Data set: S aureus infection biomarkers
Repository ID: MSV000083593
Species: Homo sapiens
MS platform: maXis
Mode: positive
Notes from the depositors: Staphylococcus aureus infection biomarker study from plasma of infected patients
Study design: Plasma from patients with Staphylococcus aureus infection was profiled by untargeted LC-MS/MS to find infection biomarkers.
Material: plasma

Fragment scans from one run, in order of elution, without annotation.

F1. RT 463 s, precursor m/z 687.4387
#Product m/z,Height
125.095,19.9
133.087,13.4
135.082,12.3
153.092,18.1
157.123,18.7
171.101,18.9
184.074,45.4
189.115,51.3
203.128,49.7
211.134,13.5
225.185,17.6
229.143,100.0
239.164,24.5
243.161,58.2
257.177,70.0
271.192,43.8
343.251,23.0
395.286,15.1
427.278,18.2
485.317,15.6
499.333,16.5
513.337,10.8

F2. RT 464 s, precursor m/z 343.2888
#Product m/z,Height
82.068,3.8
86.097,4.3
95.090,3.5
98.985,3.5
124.997,36.7
184.073,100.0
185.073,11.5
256.265,3.4
264.270,43.8
265.274,10.4

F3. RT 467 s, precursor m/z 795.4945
#Product m/z,Height
184.074,88.6
185.078,4.3
795.495,100.0

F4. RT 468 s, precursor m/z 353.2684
#Product m/z,Height
82.065,3.6
98.980,2.5
125.001,16.2
184.073,100.0
185.078,6.8
223.047,3.7
264.205,2.0
264.270,48.1
265.272,17.1
266.276,2.4
313.198,2.0
314.210,2.2
331.210,2.6

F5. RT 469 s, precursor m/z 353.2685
#Product m/z,Height
86.096,2.9
124.999,18.4
184.074,100.0
185.077,4.7
256.266,2.5
264.270,56.2
265.273,9.8
266.277,2.2

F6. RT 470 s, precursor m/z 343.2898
#Product m/z,Height
79.056,3.9
82.064,7.9
86.097,10.0
98.982,5.1
124.999,11.9
163.015,4.2
184.074,100.0
185.073,8.2
256.276,4.1
264.268,48.2
265.276,5.5
323.123,3.6

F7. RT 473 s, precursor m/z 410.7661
#Product m/z,Height
98.985,5.2
105.070,5.8
124.999,13.9
137.000,6.4
155.015,4.9
163.014,28.8
169.018,6.4
181.028,4.9
184.077,21.6
185.080,6.0
191.004,6.9
198.974,5.1
216.981,6.5
263.141,4.6
265.269,6.0
313.201,7.7
331.232,6.4
343.145,5.1
343.196,100.0
344.203,11.9
361.206,24.9
362.207,8.5

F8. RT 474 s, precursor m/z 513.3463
#Product m/z,Height
97.101,10.3
107.086,7.8
125.096,44.7
143.104,7.0
153.092,16.6
171.103,46.5
189.113,88.1
190.117,9.8
221.156,27.6
222.157,8.8
239.165,50.3
240.172,8.2
257.176,100.0
258.180,22.0
264.274,5.5
305.177,5.5
323.184,5.4
325.243,7.9
409.260,19.4
427.271,30.2
428.271,6.6
513.346,68.1

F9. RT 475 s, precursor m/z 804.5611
#Product m/z,Height
146.981,21.0
184.073,100.0
185.077,3.7
313.275,3.7
427.271,2.2
489.240,2.2
513.346,2.3
599.509,7.4
600.512,2.7
621.491,33.3
622.496,12.6
623.499,3.5
745.486,15.3
746.490,7.4
747.495,2.2
804.560,15.2

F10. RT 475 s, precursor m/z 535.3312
#Product m/z,Height
95.084,2.8
99.045,2.1
117.072,5.1
135.119,1.9
173.124,1.9
184.074,13.4
259.177,1.9
307.109,2.2
343.198,5.0
343.265,2.2
391.295,2.2
441.191,2.2
478.341,2.4
479.330,2.2
535.329,100.0

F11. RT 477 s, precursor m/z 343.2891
#Product m/z,Height
86.083,3.3
96.087,3.4
124.998,22.5
160.108,3.2
184.074,100.0
237.244,5.2
264.221,3.2
264.270,65.5
265.275,10.6
283.269,4.7

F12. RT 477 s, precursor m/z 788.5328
#Product m/z,Height
125.096,2.5
171.102,3.9
184.074,100.0
185.077,13.8
186.079,6.3
189.113,7.7
239.165,3.7
257.177,15.6
258.180,2.8
343.251,5.9
409.265,2.3
427.273,10.7
428.277,2.7
513.348,12.1
514.351,3.5
683.444,2.2
769.519,4.8
770.522,2.1

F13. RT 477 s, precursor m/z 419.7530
#Product m/z,Height
86.095,10.3
124.999,31.7
131.000,10.8
140.985,24.8
157.017,10.8
163.017,47.9
170.995,9.5
174.991,13.3
177.021,9.3
179.014,14.1
181.025,19.8
183.030,10.5
184.074,100.0
185.014,18.6
189.010,12.5
191.041,12.7
211.027,11.1
223.025,11.9
235.029,9.6
257.175,12.1
283.266,10.7
358.173,10.0

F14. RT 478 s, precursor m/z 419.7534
#Product m/z,Height
86.096,23.0
125.000,21.8
140.986,12.2
142.981,8.3
157.018,9.3
163.018,47.6
167.005,13.4
168.995,10.8
174.991,8.2
177.015,10.8
181.030,15.8
184.076,100.0
185.012,14.1
185.079,8.7
189.008,19.6
191.005,8.6
195.033,7.9
197.016,9.1
201.010,9.1
205.014,8.0
223.028,12.0
358.174,9.6

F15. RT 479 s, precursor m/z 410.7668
#Product m/z,Height
86.096,9.5
124.999,12.0
157.018,7.1
163.016,19.4
181.024,4.3
183.034,4.3
184.074,10.8
191.004,5.9
201.045,4.2
211.058,4.5
216.981,5.9
221.036,4.9
264.275,4.2
313.208,3.9
337.207,4.6
343.199,100.0
344.200,21.3
345.205,4.5
346.203,4.5
347.182,4.3
361.208,27.9
362.213,8.0

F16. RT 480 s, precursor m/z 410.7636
#Product m/z,Height
86.094,9.6
125.001,16.7
140.983,5.4
149.012,7.6
155.962,4.4
163.015,9.9
176.987,5.4
181.024,7.3
184.075,16.8
187.041,5.0
189.003,4.2
205.019,4.2
211.067,4.5
219.052,4.8
313.211,4.6
337.207,4.4
343.198,100.0
344.205,16.6
345.199,5.3
347.187,6.0
361.208,29.2
362.206,5.3

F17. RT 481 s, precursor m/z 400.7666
#Product m/z,Height
123.078,5.4
124.999,9.6
133.975,10.6
151.077,6.6
154.014,5.3
157.015,5.7
184.042,8.3
184.075,100.0
185.077,7.5
188.030,6.9
195.066,6.1
216.979,10.6
222.044,5.4
246.918,5.7
255.000,5.7
262.264,6.2
264.274,13.3
273.010,6.9
274.009,9.9
331.218,6.0
337.212,18.8
339.226,5.7

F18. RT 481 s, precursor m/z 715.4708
#Product m/z,Height
97.101,7.3
125.095,24.9
135.081,7.7
153.090,19.5
171.100,16.5
184.074,100.0
185.118,10.9
189.113,41.1
203.128,38.8
221.155,12.0
239.166,35.8
257.175,66.5
258.177,9.1
271.192,81.9
272.196,17.9
409.266,13.8
427.272,42.8
428.275,10.0
441.289,23.1
442.296,7.1
513.350,18.4
527.364,10.3

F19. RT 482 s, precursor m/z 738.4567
#Product m/z,Height
124.999,2.6
184.074,100.0
185.078,25.5
186.079,15.7
187.080,2.5
735.577,2.9
738.456,22.6

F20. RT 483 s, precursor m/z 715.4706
#Product m/z,Height
89.061,5.5
101.061,3.2
125.098,3.1
133.086,3.1
153.091,3.3
157.121,3.9
171.103,3.8
184.074,100.0
185.079,3.6
189.113,13.1
203.128,11.8
221.154,4.8
239.165,6.9
243.165,4.0
257.177,16.5
271.192,19.9
272.195,5.1
427.272,10.2
441.283,5.0
513.344,6.5
527.363,2.8
577.522,5.4

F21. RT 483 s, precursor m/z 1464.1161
#Product m/z,Height
184.074,100.0
185.077,4.6
732.562,31.7
733.565,13.0
734.568,3.5
758.579,2.3
1464.119,5.4

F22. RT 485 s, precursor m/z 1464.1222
#Product m/z,Height
184.074,100.0
185.077,6.1
198.090,2.1
706.546,2.3
732.563,36.6
733.566,14.5
734.566,3.5
1464.119,6.6

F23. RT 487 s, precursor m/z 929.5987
#Product m/z,Height
125.098,14.4
171.101,14.2
189.113,39.8
211.136,12.1
229.145,100.0
230.150,14.7
239.168,16.3
257.177,57.9
258.180,10.2
399.243,15.7
409.264,10.1
427.274,54.7
428.279,18.3
467.300,10.3
485.315,60.1
486.317,23.2
513.347,22.3
655.414,15.9
683.444,13.8
741.486,15.5
742.486,10.2
911.581,20.4

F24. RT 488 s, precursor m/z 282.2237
#Product m/z,Height
93.054,2.3
106.065,6.8
111.083,2.2
119.098,2.4
134.097,100.0
135.101,5.0
170.091,2.7
172.869,2.4
208.876,2.4
210.127,10.9
211.138,18.3
212.137,3.2
282.224,69.5

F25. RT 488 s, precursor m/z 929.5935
#Product m/z,Height
171.102,11.6
184.075,8.3
189.113,28.5
211.132,16.0
229.145,100.0
230.148,12.3
239.169,8.1
257.176,75.9
258.180,16.1
399.242,16.9
409.261,7.0
427.273,60.0
428.279,21.4
485.316,50.0
486.320,9.4
513.352,27.6
514.350,8.3
655.415,13.1
683.443,9.7
741.486,18.9
742.488,10.5
911.593,19.2

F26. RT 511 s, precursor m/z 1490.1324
#Product m/z,Height
184.074,100.0
185.077,4.7
732.561,26.3
733.564,10.7
734.564,2.6
758.575,22.3
759.582,10.5
760.591,3.6
1490.133,10.3

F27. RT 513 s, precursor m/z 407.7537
#Product m/z,Height
125.001,35.4
140.988,11.1
143.004,10.1
157.019,13.3
163.017,73.4
170.996,13.2
174.992,30.1
181.025,22.6
183.033,10.7
184.075,100.0
185.011,30.0
189.010,39.2
191.008,11.3
199.024,9.7
201.022,13.9
203.023,18.4
225.046,10.6
258.007,12.5
264.272,13.2
334.173,18.2
335.176,14.2
343.204,9.5

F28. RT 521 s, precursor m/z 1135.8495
#Product m/z,Height
86.097,4.5
146.983,7.2
184.073,100.0
185.077,8.6
571.476,2.3
597.485,5.7
695.473,2.8
721.484,6.8
722.485,3.0
732.563,6.7
733.567,3.3
754.537,12.4
755.557,4.9
758.576,12.7
759.578,6.2
780.561,15.9
781.568,6.6
782.569,4.0

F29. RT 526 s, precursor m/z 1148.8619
#Product m/z,Height
146.980,10.4
184.072,100.0
185.077,5.6
575.508,3.7
597.489,7.2
598.485,2.9
721.483,11.0
722.484,4.8
754.531,2.2
758.576,21.7
759.581,12.1
760.581,3.9
780.560,28.4
781.561,12.9
782.564,4.9
783.562,2.1

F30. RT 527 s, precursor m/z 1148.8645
#Product m/z,Height
146.983,6.3
184.074,100.0
185.078,4.3
198.090,2.0
575.509,3.4
597.495,7.3
598.497,6.6
721.485,11.4
722.486,5.4
723.494,2.0
758.578,22.0
759.578,9.8
780.469,2.2
780.561,31.6
781.556,14.8
782.567,6.1

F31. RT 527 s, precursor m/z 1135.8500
#Product m/z,Height
86.096,2.7
146.983,11.3
184.074,100.0
185.076,7.1
191.070,2.1
198.086,2.1
571.467,2.3
576.520,2.3
597.484,4.7
598.495,3.4
695.460,2.3
721.483,11.3
722.494,3.3
732.562,11.0
733.569,4.0
754.538,11.2
755.536,3.1
758.579,13.2
759.582,5.2
780.478,2.7
780.560,22.1
781.565,8.5

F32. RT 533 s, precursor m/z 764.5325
#Product m/z,Height
184.074,100.0
185.077,28.3
186.078,16.4
187.081,2.5
761.589,3.4

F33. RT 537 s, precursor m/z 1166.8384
#Product m/z,Height
133.088,4.5
147.096,5.1
184.074,100.0
185.077,10.4
198.093,5.5
363.991,13.5
443.263,4.5
478.335,27.6
479.335,4.5
496.241,5.5
502.333,54.0
503.337,13.4
575.510,27.1
576.513,7.1
721.486,4.0
758.566,8.6
758.589,8.3
759.587,9.7
780.565,6.2
781.572,5.1
782.560,4.0
938.492,4.6

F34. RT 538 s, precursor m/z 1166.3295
#Product m/z,Height
86.100,3.3
146.986,5.0
184.074,100.0
185.075,7.1
198.094,7.7
363.990,7.9
478.332,22.6
479.342,9.9
502.334,40.7
503.341,10.1
575.508,16.5
576.478,3.3
576.520,5.5
721.498,4.1
722.491,3.5
758.575,19.9
759.583,8.9
780.566,10.3
781.567,5.3
938.505,5.4
997.551,3.4
998.596,3.5

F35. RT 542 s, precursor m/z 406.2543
#Product m/z,Height
98.985,10.4
102.090,8.9
124.999,37.8
140.986,10.6
143.001,13.0
157.015,9.5
163.014,25.1
166.062,8.3
167.038,17.6
171.031,9.8
174.992,22.8
181.030,12.2
183.031,13.2
184.075,100.0
185.012,24.6
189.006,35.6
199.022,11.5
203.021,29.2
225.048,9.4
262.254,13.7
264.273,9.3
334.171,9.4

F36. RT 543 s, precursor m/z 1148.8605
#Product m/z,Height
86.097,2.1
146.981,8.8
184.074,100.0
185.077,5.4
575.506,2.2
597.491,7.7
598.492,3.6
721.484,11.2
722.490,5.7
758.579,22.1
759.583,10.3
760.584,2.1
780.562,30.5
781.563,16.0
782.565,3.9

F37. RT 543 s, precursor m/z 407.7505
#Product m/z,Height
86.096,22.5
124.999,19.9
140.984,17.8
153.025,13.6
157.015,17.9
163.016,57.4
165.021,15.3
170.997,14.0
172.989,11.8
174.991,39.6
181.025,18.4
184.074,100.0
185.011,23.4
186.993,14.9
189.008,39.4
191.004,14.0
199.029,15.2
201.009,16.1
203.026,21.4
241.057,11.5
258.011,16.9
334.168,14.2

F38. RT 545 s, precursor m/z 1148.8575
#Product m/z,Height
146.983,9.7
184.074,100.0
185.076,5.5
575.511,2.7
597.490,8.6
598.495,4.0
721.483,11.7
722.491,4.8
758.577,24.5
759.581,12.0
760.582,3.3
780.561,31.9
781.561,16.0
782.567,3.9

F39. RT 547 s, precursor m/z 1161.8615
#Product m/z,Height
104.109,2.9
146.983,9.3
177.115,2.7
184.073,100.0
185.077,4.3
478.336,5.4
502.333,5.2
575.507,5.4
597.458,2.8
597.492,5.9
598.492,5.2
721.484,11.5
722.478,4.1
758.506,3.7
758.570,11.0
759.582,8.1
780.560,27.6
781.560,13.9
782.567,3.7
784.602,3.4
785.596,4.3
806.560,5.8

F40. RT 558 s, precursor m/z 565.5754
#Product m/z,Height
281.298,14.0
282.280,100.0
283.282,12.9
299.307,8.4
309.328,16.8
310.313,82.3
311.317,18.4
327.341,12.3
328.347,4.8

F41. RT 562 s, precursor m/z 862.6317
#Product m/z,Height
125.000,5.5
129.089,6.3
131.100,4.6
133.087,18.4
146.981,7.6
147.102,8.5
177.109,6.4
184.074,38.6
191.128,10.6
210.114,4.8
211.210,6.6
252.264,16.0
253.278,4.6
264.269,100.0
265.271,23.1
274.000,6.2
282.284,15.7
283.278,6.1
502.501,7.0
503.500,6.5
520.517,28.7
521.506,10.9

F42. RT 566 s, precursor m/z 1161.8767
#Product m/z,Height
146.980,11.6
184.074,100.0
185.074,4.6
198.090,2.8
478.331,4.0
575.515,3.0
576.500,2.6
597.491,4.1
598.510,3.5
623.508,3.1
721.489,12.0
722.497,6.3
747.500,2.9
758.586,8.7
759.600,2.7
760.581,3.3
780.567,29.9
781.559,15.1
782.563,3.5
784.592,4.9
785.602,3.0
806.581,6.0

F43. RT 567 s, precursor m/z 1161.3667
#Product m/z,Height
146.981,6.9
184.074,100.0
185.075,7.1
478.326,2.0
575.507,4.3
597.490,7.5
598.491,4.1
623.517,2.6
721.486,14.1
722.491,6.4
747.483,2.4
758.581,12.3
759.573,4.3
760.587,5.1
780.555,28.8
781.560,13.4
782.567,6.0
783.583,2.2
785.591,2.6
806.573,7.5
807.578,3.7
808.573,2.0

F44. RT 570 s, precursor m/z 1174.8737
#Product m/z,Height
125.000,4.2
146.981,9.1
147.049,2.5
184.074,100.0
185.075,7.6
597.487,7.4
598.487,2.9
649.515,2.2
721.497,8.1
722.493,2.2
758.579,11.0
759.576,5.1
773.525,2.3
780.558,19.7
781.554,8.0
782.565,6.1
784.582,2.5
806.577,5.3
808.583,2.6
810.596,4.4
832.601,5.8
835.668,2.6

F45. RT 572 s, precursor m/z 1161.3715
#Product m/z,Height
86.096,2.7
146.982,14.5
184.074,100.0
185.077,2.9
198.091,2.6
575.523,3.7
597.492,8.6
598.478,3.1
598.508,2.6
599.494,2.3
623.507,2.8
721.479,9.6
722.477,5.3
747.497,3.1
758.576,12.5
759.588,5.9
780.556,26.0
781.560,12.3
782.563,3.8
783.566,2.3
784.596,2.9
806.577,5.2

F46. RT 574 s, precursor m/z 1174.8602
#Product m/z,Height
145.075,2.4
146.982,14.5
184.074,100.0
185.079,6.8
575.519,2.7
597.490,6.3
721.488,10.8
722.481,4.6
723.493,2.2
758.578,14.2
759.564,5.4
773.518,2.6
780.466,2.3
780.562,15.9
781.564,11.6
782.579,3.7
784.574,4.0
806.577,3.4
807.577,2.3
810.610,8.3
832.591,5.3
833.604,3.1

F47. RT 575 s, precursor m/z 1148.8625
#Product m/z,Height
146.982,8.4
184.073,100.0
185.077,8.5
575.508,3.4
597.489,7.0
598.493,4.3
721.485,12.0
722.492,4.7
723.491,2.5
758.574,21.2
759.577,10.8
760.585,3.2
780.557,29.7
781.563,14.6
782.565,5.0

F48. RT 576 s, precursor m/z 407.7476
#Product m/z,Height
95.083,7.4
102.087,5.8
125.000,18.4
143.002,7.1
164.007,5.7
167.001,7.1
167.026,7.1
172.993,7.8
174.992,7.4
181.032,6.1
184.073,100.0
184.983,6.2
191.002,10.3
198.020,5.8
199.028,6.7
200.994,7.4
207.056,6.5
213.009,6.6
215.021,6.1
262.251,9.9
264.272,17.1
265.276,8.5

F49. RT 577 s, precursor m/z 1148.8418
#Product m/z,Height
146.981,6.8
184.073,100.0
185.075,5.7
198.089,2.1
575.505,2.1
597.491,9.0
598.492,3.2
721.482,11.7
722.487,4.5
758.576,23.4
759.579,11.4
760.583,4.8
780.558,32.8
781.562,15.1
782.566,6.4
783.574,2.2

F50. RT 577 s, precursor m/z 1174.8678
#Product m/z,Height
104.107,3.0
146.981,7.9
147.047,2.4
184.074,100.0
185.076,3.9
198.087,3.0
597.492,5.2
627.545,2.4
649.522,2.6
721.479,6.0
722.490,3.4
758.571,15.2
759.576,6.3
773.510,3.1
776.609,2.1
780.560,19.3
781.562,6.2
782.556,4.2
806.573,2.6
810.614,2.5
832.574,4.0
833.583,2.9

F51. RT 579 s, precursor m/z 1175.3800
#Product m/z,Height
145.073,2.6
146.979,6.6
147.047,3.3
184.074,100.0
185.075,8.1
198.089,3.7
597.487,8.0
649.522,3.4
721.492,9.6
722.483,4.7
758.573,14.4
759.573,5.7
773.517,4.0
780.563,16.6
781.570,9.7
782.565,2.5
783.576,3.3
806.586,4.3
808.596,2.7
810.618,3.9
832.605,3.8
833.588,2.8

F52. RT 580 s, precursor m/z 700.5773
#Product m/z,Height
95.087,4.1
101.056,2.1
103.075,2.2
135.117,2.4
184.074,60.1
252.268,8.7
253.266,2.7
256.268,2.7
264.269,100.0
265.269,11.8
282.278,15.5
283.273,3.3
490.502,4.0
502.504,2.4
503.504,2.9
504.513,3.1
520.503,7.5
682.564,2.1

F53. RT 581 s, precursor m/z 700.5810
#Product m/z,Height
103.074,4.1
133.086,3.6
184.074,100.0
216.097,3.8
252.263,7.6
264.269,85.4
265.276,27.1
282.284,14.2
283.274,4.9
503.502,4.1
520.521,7.0
682.562,4.6

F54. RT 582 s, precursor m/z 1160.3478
#Product m/z,Height
146.982,15.8
184.073,100.0
185.076,6.5
575.503,4.7
597.492,16.3
598.504,4.4
623.532,2.2
721.405,2.1
721.487,21.7
722.493,10.0
723.487,2.1
747.506,2.8
758.576,14.1
759.570,7.1
760.580,4.9
780.557,41.5
781.557,22.3
782.555,10.3
784.578,7.4
806.561,8.1

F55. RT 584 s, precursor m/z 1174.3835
#Product m/z,Height
146.983,4.9
184.074,100.0
185.075,8.1
597.486,6.7
598.496,2.5
649.516,2.5
721.485,10.8
722.473,6.7
758.572,9.9
759.571,5.2
760.581,3.3
773.532,2.0
780.483,2.0
780.559,18.8
781.557,13.2
782.566,3.9
785.574,2.1
806.563,4.4
810.600,4.8
832.586,7.8
833.604,2.4
835.674,3.0

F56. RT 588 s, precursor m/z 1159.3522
#Product m/z,Height
146.983,16.5
184.073,100.0
185.077,6.7
575.500,3.5
576.511,4.0
597.484,19.8
598.493,5.1
623.507,5.0
721.483,19.7
722.490,5.9
723.491,3.8
747.496,6.1
758.573,10.7
759.569,5.3
780.556,59.4
781.559,27.9
782.566,12.1
784.598,5.6
806.565,4.1
806.592,4.7
807.571,5.3
808.583,3.8

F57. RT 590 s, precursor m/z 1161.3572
#Product m/z,Height
146.981,12.2
184.073,100.0
185.076,7.5
186.080,3.7
575.508,3.7
576.502,3.2
597.495,14.9
598.488,6.8
721.485,19.5
722.493,6.0
723.484,4.5
747.502,4.7
758.573,15.4
759.582,5.6
780.556,52.4
781.559,23.6
782.509,4.8
782.567,8.9
784.597,6.2
785.589,2.9
806.581,7.4
807.569,3.4

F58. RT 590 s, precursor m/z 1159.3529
#Product m/z,Height
146.980,18.4
147.043,4.1
184.073,100.0
185.076,4.3
191.077,4.0
575.504,8.6
597.487,19.6
598.488,6.7
623.507,3.0
721.484,20.4
722.491,10.9
723.488,5.7
758.575,13.8
759.568,6.6
780.401,2.8
780.557,73.0
781.566,27.0
782.566,12.6
783.579,5.0
784.586,5.8
806.564,9.6
807.570,5.4

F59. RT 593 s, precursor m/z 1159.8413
#Product m/z,Height
146.981,20.5
184.072,100.0
185.078,8.1
575.505,2.9
597.489,15.5
598.470,4.3
721.479,17.8
722.482,10.0
723.492,3.5
747.504,5.1
758.571,13.4
759.570,5.5
760.582,4.8
780.426,3.1
780.552,56.7
781.560,35.2
782.570,10.7
783.581,6.2
784.589,5.4
786.593,2.9
804.550,2.6
806.562,6.3

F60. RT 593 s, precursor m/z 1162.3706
#Product m/z,Height
146.981,19.2
147.043,2.8
184.072,100.0
185.077,10.9
575.500,4.9
576.516,3.0
597.483,12.7
598.490,7.9
599.529,2.9
721.487,23.6
722.482,9.9
747.505,3.0
758.577,16.8
759.573,5.0
760.569,4.2
780.557,57.4
781.561,25.9
782.573,14.3
783.576,3.0
784.589,4.8
785.599,3.2
806.567,5.5
